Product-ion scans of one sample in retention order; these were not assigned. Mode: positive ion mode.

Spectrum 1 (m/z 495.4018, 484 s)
[
133.090 [73]
226.949 [83]
261.967 [94]
308.331 [100]
356.173 [92]
362.934 [94]
428.796 [90]
441.812 [75]
458.509 [73]
491.029 [88]
]

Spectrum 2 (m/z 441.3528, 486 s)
[
237.183 [35]
281.238 [64]
293.250 [46]
298.866 [42]
317.224 [35]
372.174 [37]
415.269 [40]
439.155 [33]
439.235 [100]
439.333 [36]
]

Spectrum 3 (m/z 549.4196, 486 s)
[
78.999 [100]
106.907 [90]
211.096 [75]
246.926 [77]
298.339 [82]
299.330 [75]
330.817 [95]
388.132 [87]
530.302 [73]
547.351 [92]
]

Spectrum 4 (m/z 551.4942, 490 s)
[
133.090 [51]
153.168 [43]
227.865 [46]
266.164 [38]
298.350 [100]
381.290 [48]
471.983 [36]
517.815 [45]
518.347 [40]
551.496 [67]
]

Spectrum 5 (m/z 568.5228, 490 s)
[
177.111 [66]
249.220 [52]
306.211 [47]
362.919 [82]
389.835 [50]
410.228 [43]
432.881 [46]
547.282 [45]
551.459 [100]
565.962 [46]
]

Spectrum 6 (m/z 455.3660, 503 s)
[
154.976 [86]
187.103 [95]
265.139 [78]
269.064 [72]
367.177 [69]
404.228 [73]
413.304 [59]
414.263 [59]
452.300 [63]
453.215 [100]
]

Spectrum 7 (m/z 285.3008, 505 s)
[
121.098 [74]
123.118 [61]
155.055 [64]
181.173 [68]
215.060 [59]
251.114 [67]
261.146 [64]
269.198 [100]
282.166 [59]
283.113 [77]
]

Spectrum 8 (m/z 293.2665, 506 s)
[
95.996 [8]
123.077 [9]
141.106 [8]
142.122 [10]
159.887 [8]
160.135 [100]
161.128 [7]
207.002 [10]
237.094 [7]
274.223 [8]
]

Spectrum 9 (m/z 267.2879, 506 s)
[
109.101 [100]
113.129 [37]
129.993 [10]
185.137 [42]
224.221 [13]
244.947 [30]
251.237 [54]
251.843 [27]
253.932 [15]
265.139 [48]
]

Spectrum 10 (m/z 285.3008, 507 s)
[
101.068 [60]
117.091 [77]
154.019 [100]
185.175 [79]
201.177 [83]
217.103 [62]
241.978 [98]
249.188 [54]
249.235 [42]
283.149 [52]
]

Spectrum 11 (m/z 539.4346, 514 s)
[
225.123 [77]
336.935 [74]
338.138 [74]
401.945 [77]
405.968 [73]
458.949 [100]
468.179 [79]
502.500 [82]
510.349 [76]
518.823 [73]
]

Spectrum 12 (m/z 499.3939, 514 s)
[
133.094 [27]
188.102 [29]
226.954 [47]
362.930 [56]
373.220 [33]
401.259 [27]
467.017 [26]
485.736 [27]
496.320 [100]
496.829 [36]
]

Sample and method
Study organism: Homo sapiens
Acquired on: maXis
Study: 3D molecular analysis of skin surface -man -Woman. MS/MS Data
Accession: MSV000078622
